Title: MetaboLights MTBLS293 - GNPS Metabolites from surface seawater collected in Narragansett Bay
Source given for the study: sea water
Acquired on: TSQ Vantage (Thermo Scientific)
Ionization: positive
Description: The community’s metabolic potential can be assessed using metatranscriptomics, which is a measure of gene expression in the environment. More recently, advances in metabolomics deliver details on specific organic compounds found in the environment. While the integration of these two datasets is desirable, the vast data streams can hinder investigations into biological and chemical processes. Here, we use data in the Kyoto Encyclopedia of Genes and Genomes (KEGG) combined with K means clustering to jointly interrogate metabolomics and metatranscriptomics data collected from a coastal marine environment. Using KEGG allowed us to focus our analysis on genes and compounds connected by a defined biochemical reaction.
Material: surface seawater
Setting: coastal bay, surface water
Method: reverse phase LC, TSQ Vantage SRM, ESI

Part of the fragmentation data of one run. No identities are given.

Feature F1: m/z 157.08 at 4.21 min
58.041 2
81.045 3
81.946 1
82.948 2
84.001 2
84.884 3
85.922 6
93.063 4
96.107 1
97.083 11
98.973 2
99.992 4
100.983 2
111.090 9
113.063 15
113.881 13
115.057 3
124.878 5
126.981 3
128.940 7
133.870 5
135.941 1
139.057 100
140.004 6
144.847 9

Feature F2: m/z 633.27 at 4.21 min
183.052 1
201.137 2
231.169 2
271.907 3
284.210 4
299.950 2
311.914 11
316.027 4
358.129 6
365.183 9
383.139 18
401.074 7
426.974 6
433.317 10
445.449 3
471.368 3
498.081 100
515.625 6
516.256 56
543.092 6
560.790 3
594.903 7
596.716 10
597.228 20
615.016 20

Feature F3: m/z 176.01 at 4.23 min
88.105 2
95.090 2
118.045 4
122.870 1
129.154 3
129.957 26
131.049 3
133.097 2
133.952 2
134.955 2
141.143 6
146.044 13
147.950 2
154.965 2
158.074 100
159.025 14
164.194 1
167.077 5

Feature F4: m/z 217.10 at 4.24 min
73.047 18
80.894 17
82.924 11
88.943 5
98.914 11
101.114 4
104.916 4
111.083 30
117.124 4
127.039 28
135.880 3
142.904 4
144.959 5
146.984 7
155.085 100
156.043 3
156.946 15
171.051 65
172.006 22
173.017 94
173.950 3
175.002 17
175.897 63
176.973 13
180.787 8
185.194 3
187.031 5
188.994 10
198.945 68
200.104 17

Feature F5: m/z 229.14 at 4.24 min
69.934 3
80.975 4
82.891 9
95.107 2
99.020 2
100.991 3
108.981 2
110.985 3
115.877 27
121.015 2
129.104 37
140.869 4
146.850 38
150.968 3
156.973 2
168.948 2
173.082 1
182.913 4
184.839 3
187.027 6
187.946 14
193.013 14
211.045 100
211.976 8
214.070 2

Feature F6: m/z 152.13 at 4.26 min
89.005 6
89.959 5
95.998 3
109.084 4
109.869 7
111.026 9
112.076 1
116.971 1
124.084 5
125.097 7
125.974 2
128.915 1
133.997 30
134.944 100

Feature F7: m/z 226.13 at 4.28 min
85.091 2
99.967 2
156.057 1
166.813 1
169.211 1
177.043 3
179.912 1
183.978 5
184.859 28
194.070 3
196.091 2
208.081 15
209.030 100

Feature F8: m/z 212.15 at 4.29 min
84.051 1
94.007 1
100.032 2
119.038 2
134.909 2
141.986 2
151.965 3
166.140 2
167.195 3
168.963 1
170.001 2
170.871 11
173.008 2
184.938 1
192.150 2
194.126 16
195.026 100

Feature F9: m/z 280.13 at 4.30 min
149.875 2
165.997 5
200.964 2
204.980 9
205.954 8
217.075 1
221.010 2
234.113 7
238.847 3
244.024 2
245.083 11
246.085 3
252.093 1
261.976 56
263.025 100

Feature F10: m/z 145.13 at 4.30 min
55.902 2
59.038 3
68.034 2
70.952 1
71.954 3
72.886 18
84.058 4
85.020 23
85.925 2
88.028 4
89.026 2
96.991 3
98.876 11
99.964 84
100.997 1
102.061 9
102.928 6
103.896 25
109.021 3
113.102 2
116.865 2
118.119 4
121.950 4
123.947 10
126.882 100
127.956 15

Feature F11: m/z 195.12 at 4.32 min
88.944 92
106.943 14
121.000 1
132.958 100
135.000 2
138.074 11
150.989 20
152.909 3
153.917 56
159.117 2
163.012 1
167.025 2
174.096 1
177.026 55
178.184 2

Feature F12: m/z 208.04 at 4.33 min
63.967 1
110.049 2
116.054 1
124.073 5
131.920 3
135.845 3
139.135 7
147.069 1
148.179 4
149.161 25
151.957 3
161.865 6
163.177 8
164.084 5
166.038 15
166.846 100
172.911 5
179.938 6
184.004 6
185.076 11
189.969 74
191.089 23

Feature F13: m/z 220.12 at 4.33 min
71.969 2
89.936 43
115.861 4
138.040 3
140.032 1
166.123 2
168.828 1
174.189 5
175.209 2
176.055 2
178.145 2
178.938 10
184.087 34
189.996 2
192.237 1
202.056 100
203.034 9
207.958 2

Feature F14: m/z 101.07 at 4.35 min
58.933 41
72.051 2
72.911 36
73.880 39
82.998 100
84.023 12

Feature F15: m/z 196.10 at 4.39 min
81.067 3
84.021 11
89.092 5
90.120 8
92.891 3
96.942 3
98.059 10
107.081 4
108.990 5
119.071 4
123.127 2
132.988 12
133.953 5
135.038 8
135.865 6
137.898 12
138.959 7
140.176 3
148.945 3
149.915 24
150.970 22
152.112 2
152.970 5
153.835 5
154.892 100
159.996 3
160.936 57
166.143 3
168.141 10
175.056 4
176.049 3
177.158 2
177.923 32
178.922 33
184.201 4
186.973 5

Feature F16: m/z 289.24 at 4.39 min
127.000 2
128.930 14
143.917 2
155.000 6
188.042 4
195.143 10
212.954 7
217.833 1
226.833 2
241.038 7
242.953 52
243.988 10
247.853 100
256.789 8
265.083 2
271.012 75
271.939 26

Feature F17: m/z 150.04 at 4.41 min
72.028 1
87.952 12
103.942 9
104.917 3
105.912 40
106.955 1
108.000 2
108.956 7
121.909 5
128.941 41
131.904 100
133.053 63
138.853 1
148.036 1

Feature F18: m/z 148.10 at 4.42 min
60.963 7
84.893 16
86.021 7
91.945 5
101.849 49
103.000 3
104.020 5
105.991 6
120.049 23
120.946 5
130.070 100
131.016 42
131.861 5
139.067 17

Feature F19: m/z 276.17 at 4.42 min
89.859 4
90.887 8
97.117 7
128.942 26
158.105 7
172.150 15
174.007 8
182.049 5
190.128 3
198.189 14
215.005 11
217.036 17
217.981 9
230.094 19
231.257 19
232.070 11
233.036 14
234.820 100
245.041 5
245.982 13
254.108 17
256.223 27
257.060 11
258.076 13
258.820 17

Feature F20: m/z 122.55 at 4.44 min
58.989 14
68.000 3
75.000 3
79.003 20
82.002 22
87.863 49
89.937 14
93.952 12
95.084 86
101.971 66
103.963 100
110.988 27
112.038 6

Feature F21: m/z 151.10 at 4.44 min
63.022 2
88.951 100
91.073 1
104.957 2
107.032 11
109.070 6
109.844 61
110.930 1
123.106 5
129.879 58
133.005 62
134.009 6

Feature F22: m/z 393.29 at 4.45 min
148.931 100
149.931 48
150.852 51
166.877 23
168.114 16
169.027 17
226.069 10
261.217 4
264.111 3
265.947 5
278.952 3
280.200 5
280.821 12
287.318 13
288.724 3
335.039 9
336.193 4
346.973 14
350.917 2
351.774 5
372.758 7
375.060 27
375.660 13
376.203 5

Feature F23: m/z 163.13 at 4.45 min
56.966 1
68.883 1
88.878 6
90.920 34
101.124 8
101.949 1
105.004 3
107.125 32
117.135 5
119.128 9
119.977 7
120.855 100
121.947 37
129.833 2
135.173 3
136.105 4
138.998 7
140.018 7
145.044 18
146.055 10

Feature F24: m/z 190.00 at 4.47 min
71.083 1
87.096 4
88.035 4
99.869 3
101.039 1
103.074 8
109.032 5
111.135 2
111.862 3
115.126 1
118.056 2
133.085 4
143.123 1
144.022 16
145.024 13
145.948 13
148.119 7
148.911 100
152.120 7
154.078 5
164.133 1
167.081 25
172.071 32
172.960 47
181.059 7

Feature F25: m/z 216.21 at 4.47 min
76.009 6
116.121 5
137.048 3
145.167 2
153.100 6
156.197 4
157.000 1
158.150 7
160.208 3
169.042 3
170.004 33
171.952 16
174.060 6
174.877 100
176.049 4
183.125 3
189.116 11
192.986 17
195.026 3
197.989 54
199.110 77

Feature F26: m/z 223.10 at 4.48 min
165.976 30
177.031 100
177.987 1
205.014 18
207.079 4

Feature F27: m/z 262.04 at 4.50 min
87.029 7
132.848 10
141.032 6
159.147 12
168.109 5
168.928 7
185.194 6
203.040 30
205.046 4
215.831 9
217.257 19
218.203 10
220.172 65
220.919 100
226.285 8
230.164 20
234.150 9
238.862 4
242.035 4
243.017 46
243.960 35
245.093 16

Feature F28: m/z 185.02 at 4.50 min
59.916 1
83.061 3
99.126 4
101.009 2
108.966 1
111.083 5
113.039 3
115.119 1
124.995 7
127.011 1
128.867 1
130.115 1
141.033 21
141.924 2
142.967 14
143.928 100
149.054 10
156.198 1
157.094 3
157.990 5
165.105 2
167.028 49
168.113 17

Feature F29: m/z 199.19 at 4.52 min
69.009 4
69.980 5
74.031 2
80.095 7
81.019 3
82.038 2
82.998 13
84.020 11
86.088 3
92.925 5
93.905 3
95.948 8
97.007 8
98.041 8
100.071 5
100.910 4
107.096 5
108.091 7
111.116 12
114.123 3
115.155 2
121.083 4
122.053 11
123.146 3
125.003 4
125.914 4
134.961 4
136.163 3
149.185 3
153.084 5
154.168 2
156.955 6
157.972 100
175.783 3
181.005 36
182.154 4

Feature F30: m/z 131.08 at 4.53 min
57.031 1
58.931 2
59.918 4
69.993 2
72.090 4
73.088 8
74.077 13
75.090 14
84.937 100
86.004 1
87.019 39
88.010 16
89.921 82
93.899 4
97.092 4
99.029 2
101.093 23
112.972 88
113.929 89

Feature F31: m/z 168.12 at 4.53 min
84.897 2
111.016 4
113.921 2
121.961 1
123.966 2
124.984 1
125.844 30
132.029 1
132.905 1
140.026 3
145.020 2
146.995 1
149.926 96
150.941 100
168.116 14

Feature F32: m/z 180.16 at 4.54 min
59.000 3
84.109 7
87.868 16
89.050 14
89.944 16
96.048 5
98.083 3
100.083 3
112.000 3
119.083 3
120.908 19
124.082 20
134.044 5
135.011 41
137.027 30
137.965 55
138.958 26
149.000 3
152.139 75
153.147 21
156.882 10
162.029 100
163.046 73

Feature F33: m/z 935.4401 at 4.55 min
327.229 32
388.309 13
415.378 7
542.146 18
547.453 10
574.704 5
634.478 29
678.454 20
687.082 11
726.981 15
788.384 19
816.448 83
834.395 100
855.358 25
905.519 28
917.366 85
918.401 19

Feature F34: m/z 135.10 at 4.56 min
58.954 3
62.932 31
72.953 33
75.025 4
88.967 49
89.957 2
91.002 3
98.908 3
101.066 15
107.010 56
108.076 3
117.069 100
117.945 2
118.882 3

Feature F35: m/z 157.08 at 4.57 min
54.994 1
57.949 2
58.947 2
71.990 3
73.036 2
74.923 2
82.972 4
84.892 6
92.920 4
96.057 4
97.049 14
98.949 3
111.085 3
111.893 7
112.957 14
114.078 2
115.080 6
115.945 77
120.955 7
121.945 1
126.971 2
128.991 5
130.077 5
138.976 100
140.095 10

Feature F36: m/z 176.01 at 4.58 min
75.058 4
82.022 1
88.915 7
89.963 4
105.877 2
114.882 4
116.086 6
116.947 5
129.946 10
131.115 3
132.135 1
133.083 2
134.092 8
134.939 10
143.030 1
144.115 7
145.984 17
147.810 2
158.043 100
159.077 34
163.794 18
167.126 7

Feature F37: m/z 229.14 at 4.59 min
80.997 3
83.099 4
101.034 1
108.994 1
111.008 5
115.902 44
128.936 26
136.866 1
146.910 44
150.852 4
161.155 2
162.845 1
169.069 6
171.083 2
173.124 1
182.990 2
185.144 2
186.946 7
187.854 16
193.133 17
211.053 100

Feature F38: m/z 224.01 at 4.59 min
90.007 2
93.046 4
120.047 1
121.010 2
159.132 3
163.176 1
164.971 25
166.072 27
166.994 2
171.945 1
177.038 100
178.029 38
179.100 6
182.939 32
187.104 3
196.043 3
201.088 2
205.062 12
206.012 18
207.247 3

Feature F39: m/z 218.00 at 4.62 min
72.959 8
76.984 3
82.953 2
87.894 4
101.028 10
109.007 3
130.111 3
136.122 1
144.037 2
145.126 2
146.825 4
148.865 1
155.026 17
157.955 9
159.102 8
161.877 8
171.990 9
172.946 28
174.073 4
175.184 20
176.037 7
176.888 100
182.164 3
185.221 1
199.099 22
199.927 32
201.059 39

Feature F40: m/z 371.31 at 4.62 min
111.143 16
128.994 26
146.919 66
187.135 12
234.776 5
241.065 22
259.043 100
283.106 23
298.800 5
299.778 5
300.282 8
302.197 3
324.959 11
328.224 19
330.283 10
333.030 5
334.959 30
352.973 35
